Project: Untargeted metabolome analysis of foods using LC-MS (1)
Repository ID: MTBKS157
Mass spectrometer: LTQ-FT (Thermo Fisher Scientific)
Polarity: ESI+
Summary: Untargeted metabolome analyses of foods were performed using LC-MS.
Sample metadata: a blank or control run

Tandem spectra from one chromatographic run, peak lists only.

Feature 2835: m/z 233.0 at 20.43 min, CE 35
| m/z | rel. int. |
|---|---|
| 177.0 | 3 |
| 191.9 | 100 |
| 194.9 | 1 |
| 209.8 | 12 |
| 214.8 | 2 |
| 215.4 | 1 |
| 217.8 | 10 |

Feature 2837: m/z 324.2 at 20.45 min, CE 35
| m/z | rel. int. |
|---|---|
| 212.1 | 3 |
| 268.2 | 100 |

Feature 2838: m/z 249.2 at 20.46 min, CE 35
| m/z | rel. int. |
|---|---|
| 100.6 | 5 |
| 114.3 | 6 |
| 114.9 | 28 |
| 116.9 | 8 |
| 117.7 | 1 |
| 124.9 | 1 |
| 132.8 | 3 |
| 158.8 | 3 |
| 173.0 | 100 |
| 175.0 | 7 |
| 189.3 | 1 |
| 191.0 | 1 |
| 193.0 | 7 |
| 202.9 | 3 |
| 204.1 | 2 |
| 205.0 | 5 |
| 206.1 | 2 |
| 208.0 | 2 |
| 221.0 | 2 |
| 231.0 | 15 |
| 232.2 | 3 |

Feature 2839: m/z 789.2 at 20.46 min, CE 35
| m/z | rel. int. |
|---|---|
| 578.4 | 100 |
| 684.7 | 38 |
| 685.8 | 36 |

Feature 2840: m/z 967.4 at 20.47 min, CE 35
| m/z | rel. int. |
|---|---|
| 893.1 | 30 |
| 936.7 | 100 |

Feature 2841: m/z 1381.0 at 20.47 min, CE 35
| m/z | rel. int. |
|---|---|
| 1029.5 | 100 |

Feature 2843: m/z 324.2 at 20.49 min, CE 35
| m/z | rel. int. |
|---|---|
| 212.2 | 2 |
| 268.1 | 100 |

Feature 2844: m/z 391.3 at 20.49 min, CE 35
| m/z | rel. int. |
|---|---|
| 148.9 | 90 |
| 150.1 | 57 |
| 167.0 | 52 |
| 168.0 | 21 |
| 199.0 | 5 |
| 213.1 | 6 |
| 258.2 | 10 |
| 260.6 | 21 |
| 261.6 | 33 |
| 279.1 | 100 |
| 280.1 | 67 |
| 308.9 | 6 |
| 333.2 | 6 |
| 345.2 | 20 |
| 346.2 | 13 |
| 347.5 | 12 |
| 350.1 | 4 |
| 350.8 | 5 |
| 355.9 | 13 |
| 371.5 | 26 |
| 373.9 | 6 |
| 375.1 | 26 |

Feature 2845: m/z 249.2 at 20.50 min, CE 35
| m/z | rel. int. |
|---|---|
| 100.9 | 4 |
| 114.6 | 16 |
| 116.2 | 1 |
| 117.0 | 2 |
| 133.1 | 3 |
| 153.1 | 2 |
| 158.9 | 6 |
| 165.0 | 3 |
| 172.8 | 100 |
| 174.9 | 9 |
| 175.9 | 1 |
| 193.1 | 7 |
| 196.0 | 1 |
| 203.1 | 8 |
| 204.9 | 1 |
| 207.2 | 4 |
| 208.0 | 3 |
| 217.1 | 2 |
| 220.8 | 2 |
| 228.4 | 2 |
| 231.0 | 21 |

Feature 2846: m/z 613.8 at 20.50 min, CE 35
| m/z | rel. int. |
|---|---|
| 345.6 | 17 |
| 525.7 | 13 |
| 569.9 | 100 |
| 573.1 | 29 |
| 577.0 | 19 |
| 584.0 | 35 |
| 586.8 | 21 |
| 595.8 | 17 |

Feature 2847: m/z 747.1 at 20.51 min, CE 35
| m/z | rel. int. |
|---|---|
| 656.9 | 27 |
| 661.4 | 8 |
| 686.8 | 48 |
| 728.3 | 7 |
| 736.6 | 100 |

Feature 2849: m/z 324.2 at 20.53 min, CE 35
| m/z | rel. int. |
|---|---|
| 212.1 | 3 |
| 268.2 | 100 |

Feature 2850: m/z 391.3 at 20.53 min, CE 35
| m/z | rel. int. |
|---|---|
| 149.0 | 87 |
| 150.0 | 34 |
| 153.1 | 4 |
| 161.6 | 4 |
| 166.9 | 60 |
| 168.0 | 56 |
| 230.6 | 5 |
| 260.8 | 18 |
| 261.5 | 26 |
| 262.2 | 6 |
| 269.1 | 10 |
| 278.9 | 53 |
| 280.0 | 100 |
| 290.3 | 7 |
| 332.4 | 9 |
| 350.9 | 14 |
| 351.5 | 7 |
| 366.7 | 6 |
| 374.1 | 20 |
| 375.1 | 18 |
| 380.4 | 10 |
| 382.9 | 6 |

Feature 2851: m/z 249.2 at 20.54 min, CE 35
| m/z | rel. int. |
|---|---|
| 100.5 | 2 |
| 101.1 | 3 |
| 114.6 | 10 |
| 115.3 | 2 |
| 116.9 | 6 |
| 137.5 | 2 |
| 171.6 | 6 |
| 172.9 | 100 |
| 174.8 | 5 |
| 176.3 | 3 |
| 193.2 | 3 |
| 202.7 | 2 |
| 221.1 | 6 |
| 230.9 | 14 |

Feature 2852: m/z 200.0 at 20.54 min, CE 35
| m/z | rel. int. |
|---|---|
| 83.0 | 2 |
| 84.0 | 2 |
| 108.1 | 1 |
| 109.1 | 1 |
| 112.0 | 1 |
| 121.2 | 1 |
| 158.9 | 100 |
| 176.8 | 2 |
| 181.9 | 2 |
| 183.1 | 1 |

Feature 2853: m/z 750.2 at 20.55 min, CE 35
| m/z | rel. int. |
|---|---|
| 403.7 | 100 |

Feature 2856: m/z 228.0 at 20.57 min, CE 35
| m/z | rel. int. |
|---|---|
| 187.0 | 100 |
| 208.8 | 2 |
| 209.9 | 13 |
| 210.9 | 3 |

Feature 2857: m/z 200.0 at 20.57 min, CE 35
| m/z | rel. int. |
|---|---|
| 84.7 | 1 |
| 85.7 | 2 |
| 97.1 | 1 |
| 125.8 | 1 |
| 136.0 | 2 |
| 158.9 | 100 |
| 176.7 | 4 |
| 181.2 | 1 |
| 182.0 | 6 |
| 182.8 | 3 |

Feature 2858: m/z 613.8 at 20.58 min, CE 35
| m/z | rel. int. |
|---|---|
| 389.3 | 17 |
| 531.0 | 29 |
| 568.0 | 94 |
| 587.1 | 15 |
| 596.2 | 100 |
| 596.8 | 11 |
| 598.5 | 23 |

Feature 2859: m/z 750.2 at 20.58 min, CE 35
| m/z | rel. int. |
|---|---|
| 553.7 | 40 |
| 657.0 | 100 |
| 659.7 | 53 |
| 693.7 | 83 |
| 714.0 | 42 |
| 734.7 | 45 |

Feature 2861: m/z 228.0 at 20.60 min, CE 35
| m/z | rel. int. |
|---|---|
| 133.2 | 1 |
| 170.1 | 1 |
| 185.0 | 1 |
| 186.9 | 100 |
| 204.9 | 3 |
| 209.0 | 4 |
| 210.0 | 4 |

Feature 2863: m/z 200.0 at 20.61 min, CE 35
| m/z | rel. int. |
|---|---|
| 86.0 | 5 |
| 111.0 | 2 |
| 115.1 | 3 |
| 122.2 | 8 |
| 125.8 | 2 |
| 130.2 | 1 |
| 137.0 | 4 |
| 156.2 | 1 |
| 158.9 | 100 |
| 166.8 | 1 |
| 176.8 | 6 |
| 181.2 | 7 |
| 182.1 | 3 |

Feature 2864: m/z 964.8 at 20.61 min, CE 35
| m/z | rel. int. |
|---|---|
| 477.0 | 50 |
| 734.1 | 29 |
| 840.8 | 22 |
| 892.2 | 59 |
| 928.4 | 16 |
| 945.0 | 25 |
| 946.3 | 24 |
| 956.3 | 100 |

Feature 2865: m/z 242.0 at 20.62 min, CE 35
| m/z | rel. int. |
|---|---|
| 88.7 | 4 |
| 166.9 | 3 |
| 200.7 | 100 |
| 210.1 | 12 |
| 227.1 | 9 |

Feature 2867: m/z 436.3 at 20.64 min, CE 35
| m/z | rel. int. |
|---|---|
| 220.3 | 1 |
| 325.0 | 5 |
| 390.9 | 100 |
| 391.6 | 1 |
| 418.2 | 15 |
| 419.4 | 7 |

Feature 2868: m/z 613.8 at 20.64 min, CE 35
| m/z | rel. int. |
|---|---|
| 278.2 | 100 |
| 557.5 | 55 |
| 567.7 | 24 |
| 572.2 | 39 |
| 603.0 | 83 |

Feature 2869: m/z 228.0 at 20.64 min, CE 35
| m/z | rel. int. |
|---|---|
| 109.8 | 1 |
| 118.9 | 1 |
| 167.3 | 1 |
| 183.9 | 1 |
| 186.9 | 100 |
| 191.9 | 5 |
| 209.2 | 2 |
| 210.7 | 5 |

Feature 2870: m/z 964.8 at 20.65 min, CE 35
| m/z | rel. int. |
|---|---|
| 302.9 | 87 |
| 410.1 | 42 |
| 500.0 | 100 |
| 856.3 | 73 |

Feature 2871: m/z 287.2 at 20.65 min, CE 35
| m/z | rel. int. |
|---|---|
| 111.0 | 22 |
| 145.2 | 58 |
| 163.1 | 9 |
| 169.3 | 19 |
| 174.9 | 100 |
| 185.9 | 14 |
| 186.9 | 12 |
| 198.8 | 13 |
| 215.1 | 40 |
| 225.0 | 89 |
| 229.1 | 19 |
| 241.2 | 32 |
| 245.9 | 47 |
| 255.7 | 30 |
| 270.2 | 32 |

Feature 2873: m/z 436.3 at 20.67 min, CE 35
| m/z | rel. int. |
|---|---|
| 237.1 | 1 |
| 243.2 | 3 |
| 373.5 | 1 |
| 380.9 | 3 |
| 391.1 | 100 |
| 416.4 | 2 |
| 419.6 | 1 |

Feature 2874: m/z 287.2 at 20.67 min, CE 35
| m/z | rel. int. |
|---|---|
| 104.9 | 36 |
| 124.9 | 61 |
| 216.6 | 32 |
| 225.0 | 38 |
| 250.8 | 23 |
| 266.7 | 36 |
| 269.1 | 100 |

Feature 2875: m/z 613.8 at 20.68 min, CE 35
| m/z | rel. int. |
|---|---|
| 180.7 | 49 |
| 610.0 | 100 |

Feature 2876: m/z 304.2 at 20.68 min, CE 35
| m/z | rel. int. |
|---|---|
| 199.1 | 9 |
| 231.7 | 5 |
| 259.1 | 7 |
| 263.0 | 22 |
| 263.9 | 15 |
| 268.0 | 14 |
| 276.9 | 11 |
| 285.6 | 8 |
| 286.6 | 100 |

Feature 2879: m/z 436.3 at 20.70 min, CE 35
| m/z | rel. int. |
|---|---|
| 260.1 | 3 |
| 391.0 | 100 |
| 391.6 | 6 |
| 405.3 | 4 |

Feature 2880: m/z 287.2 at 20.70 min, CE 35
| m/z | rel. int. |
|---|---|
| 84.0 | 45 |
| 118.9 | 9 |
| 122.7 | 17 |
| 152.1 | 21 |
| 174.9 | 14 |
| 182.9 | 12 |
| 199.0 | 39 |
| 225.1 | 100 |
| 227.4 | 62 |
| 231.4 | 16 |
| 241.2 | 12 |
| 245.3 | 18 |
| 263.7 | 64 |
| 264.9 | 11 |
| 265.8 | 20 |
| 269.3 | 19 |

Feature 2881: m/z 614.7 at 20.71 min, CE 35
| m/z | rel. int. |
|---|---|
| 550.7 | 28 |
| 559.6 | 15 |
| 567.8 | 22 |
| 571.0 | 100 |
| 576.6 | 55 |
| 578.5 | 32 |
| 589.9 | 70 |
| 593.0 | 56 |
| 596.1 | 29 |
| 597.4 | 13 |

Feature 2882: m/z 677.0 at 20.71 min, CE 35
| m/z | rel. int. |
|---|---|
| 495.9 | 36 |
| 548.9 | 38 |
| 624.5 | 64 |
| 634.5 | 9 |
| 635.4 | 10 |
| 659.8 | 100 |

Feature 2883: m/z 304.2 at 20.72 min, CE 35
| m/z | rel. int. |
|---|---|
| 83.9 | 14 |
| 108.2 | 6 |
| 199.4 | 7 |
| 258.4 | 30 |
| 263.0 | 94 |
| 263.8 | 32 |
| 270.4 | 15 |
| 276.9 | 20 |
| 286.1 | 100 |
| 286.9 | 89 |

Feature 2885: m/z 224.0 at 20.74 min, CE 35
| m/z | rel. int. |
|---|---|
| 123.1 | 2 |
| 144.8 | 3 |
| 178.1 | 6 |
| 183.0 | 100 |
| 201.0 | 13 |
| 207.1 | 47 |
| 207.9 | 6 |

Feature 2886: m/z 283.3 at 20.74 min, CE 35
| m/z | rel. int. |
|---|---|
| 94.9 | 6 |
| 97.0 | 5 |
| 121.1 | 4 |
| 123.9 | 3 |
| 135.1 | 6 |
| 137.2 | 12 |
| 139.5 | 4 |
| 149.1 | 11 |
| 165.3 | 6 |
| 169.2 | 3 |
| 178.9 | 4 |
| 185.1 | 3 |
| 191.4 | 4 |
| 195.2 | 7 |
| 209.3 | 6 |
| 213.3 | 5 |
| 223.1 | 9 |
| 224.9 | 5 |
| 241.8 | 33 |
| 247.3 | 53 |
| 265.1 | 100 |
| 266.1 | 5 |

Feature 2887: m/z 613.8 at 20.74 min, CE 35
| m/z | rel. int. |
|---|---|
| 318.9 | 31 |
| 416.2 | 34 |
| 486.6 | 87 |
| 524.9 | 100 |
| 578.0 | 59 |

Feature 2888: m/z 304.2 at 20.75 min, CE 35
| m/z | rel. int. |
|---|---|
| 91.6 | 11 |
| 186.5 | 5 |
| 189.9 | 5 |
| 199.1 | 9 |
| 218.9 | 6 |
| 240.6 | 14 |
| 259.0 | 6 |
| 262.8 | 58 |
| 263.9 | 29 |
| 273.8 | 17 |
| 280.8 | 4 |
| 286.5 | 100 |
| 287.1 | 59 |

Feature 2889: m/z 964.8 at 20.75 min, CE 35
| m/z | rel. int. |
|---|---|
| 633.2 | 39 |
| 866.7 | 38 |
| 965.2 | 100 |

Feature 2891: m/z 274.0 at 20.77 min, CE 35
| m/z | rel. int. |
|---|---|
| 81.1 | 26 |
| 196.9 | 66 |
| 217.2 | 48 |
| 227.9 | 15 |
| 232.5 | 89 |
| 239.3 | 35 |
| 243.1 | 48 |
| 247.0 | 24 |
| 256.1 | 100 |
| 256.7 | 42 |
| 260.6 | 24 |
| 261.4 | 52 |
| 264.4 | 71 |

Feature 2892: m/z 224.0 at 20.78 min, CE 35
| m/z | rel. int. |
|---|---|
| 97.1 | 2 |
| 146.9 | 2 |
| 164.1 | 2 |
| 178.1 | 1 |
| 179.9 | 4 |
| 182.9 | 100 |
| 189.2 | 3 |
| 193.3 | 1 |
| 200.8 | 12 |
| 204.0 | 2 |
| 206.0 | 2 |
| 207.1 | 36 |
| 207.9 | 3 |
| 211.8 | 2 |
| 214.1 | 4 |
| 222.1 | 2 |

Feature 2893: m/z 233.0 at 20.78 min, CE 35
| m/z | rel. int. |
|---|---|
| 191.8 | 100 |
| 209.7 | 11 |
| 215.2 | 2 |
| 218.0 | 10 |

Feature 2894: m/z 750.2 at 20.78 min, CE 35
| m/z | rel. int. |
|---|---|
| 574.8 | 23 |
| 730.3 | 100 |

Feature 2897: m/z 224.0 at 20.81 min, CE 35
| m/z | rel. int. |
|---|---|
| 99.9 | 11 |
| 167.6 | 4 |
| 182.3 | 17 |
| 182.9 | 100 |
| 200.9 | 4 |
| 207.1 | 31 |
| 208.0 | 13 |

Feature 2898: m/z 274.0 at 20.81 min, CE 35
| m/z | rel. int. |
|---|---|
| 209.2 | 16 |
| 215.2 | 63 |
| 218.2 | 18 |
| 228.7 | 17 |
| 233.1 | 41 |
| 244.0 | 43 |
| 255.2 | 29 |
| 256.1 | 100 |
| 265.0 | 41 |
| 273.7 | 46 |

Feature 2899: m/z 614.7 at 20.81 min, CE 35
| m/z | rel. int. |
|---|---|
| 573.9 | 100 |
| 600.1 | 67 |
| 601.2 | 43 |

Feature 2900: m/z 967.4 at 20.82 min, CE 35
| m/z | rel. int. |
|---|---|
| 470.3 | 33 |
| 749.5 | 27 |
| 786.5 | 21 |
| 885.7 | 19 |
| 905.5 | 100 |
| 931.3 | 21 |

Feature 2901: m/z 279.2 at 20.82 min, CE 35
| m/z | rel. int. |
|---|---|
| 117.2 | 2 |
| 123.0 | 1 |
| 139.0 | 1 |
| 149.1 | 16 |
| 166.9 | 24 |
| 203.0 | 3 |
| 204.8 | 100 |
| 205.4 | 2 |
| 221.6 | 1 |
| 237.7 | 25 |
| 250.8 | 5 |
| 255.1 | 3 |
| 261.2 | 21 |
| 265.4 | 4 |

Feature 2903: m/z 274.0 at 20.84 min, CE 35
| m/z | rel. int. |
|---|---|
| 86.9 | 100 |
| 137.8 | 17 |
| 189.2 | 36 |
| 225.2 | 21 |
| 255.3 | 13 |
| 256.7 | 33 |
| 257.3 | 67 |

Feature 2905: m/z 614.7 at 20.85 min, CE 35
| m/z | rel. int. |
|---|---|
| 341.7 | 15 |
| 389.6 | 20 |
| 397.4 | 100 |
| 484.3 | 23 |
| 614.8 | 48 |

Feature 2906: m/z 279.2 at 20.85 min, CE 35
| m/z | rel. int. |
|---|---|
| 117.0 | 1 |
| 137.1 | 1 |
| 148.9 | 19 |
| 159.0 | 1 |
| 161.9 | 2 |
| 166.9 | 24 |
| 179.2 | 1 |
| 202.3 | 3 |
| 203.4 | 2 |
| 204.9 | 100 |
| 217.2 | 1 |
| 219.3 | 1 |
| 221.2 | 2 |
| 233.3 | 3 |
| 234.6 | 4 |
| 237.4 | 6 |
| 238.0 | 11 |
| 243.4 | 2 |
| 251.1 | 3 |
| 259.4 | 2 |
| 261.2 | 12 |
| 261.9 | 1 |

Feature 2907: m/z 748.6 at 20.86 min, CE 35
| m/z | rel. int. |
|---|---|
| 299.3 | 100 |
| 316.2 | 25 |
| 715.9 | 48 |

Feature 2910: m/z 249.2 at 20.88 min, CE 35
| m/z | rel. int. |
|---|---|
| 100.8 | 5 |
| 114.3 | 5 |
| 114.9 | 26 |
| 116.9 | 8 |
| 123.0 | 1 |
| 134.5 | 6 |
| 147.0 | 1 |
| 158.9 | 2 |
| 173.0 | 100 |
| 175.0 | 12 |
| 188.9 | 3 |
| 190.6 | 3 |
| 193.3 | 6 |
| 208.9 | 1 |
| 221.4 | 3 |
| 231.0 | 17 |
| 239.8 | 3 |

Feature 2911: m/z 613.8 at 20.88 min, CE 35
| m/z | rel. int. |
|---|---|
| 596.1 | 100 |

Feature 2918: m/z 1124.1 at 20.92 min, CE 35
| m/z | rel. int. |
|---|---|
| 604.5 | 68 |
| 797.5 | 38 |
| 879.6 | 33 |
| 1017.8 | 51 |
| 1050.7 | 100 |
| 1065.4 | 35 |
| 1123.9 | 57 |

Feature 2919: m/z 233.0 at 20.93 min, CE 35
| m/z | rel. int. |
|---|---|
| 176.9 | 1 |
| 191.9 | 100 |
| 195.1 | 1 |
| 209.8 | 15 |
| 217.9 | 8 |

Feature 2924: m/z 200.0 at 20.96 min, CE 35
| m/z | rel. int. |
|---|---|
| 69.0 | 6 |
| 83.0 | 7 |
| 149.0 | 5 |
| 158.4 | 16 |
| 159.0 | 100 |
| 164.3 | 4 |
| 176.8 | 5 |

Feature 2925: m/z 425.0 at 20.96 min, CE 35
| m/z | rel. int. |
|---|---|
| 330.8 | 38 |
| 368.0 | 100 |

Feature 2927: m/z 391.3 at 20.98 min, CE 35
| m/z | rel. int. |
|---|---|
| 148.9 | 100 |
| 280.0 | 79 |
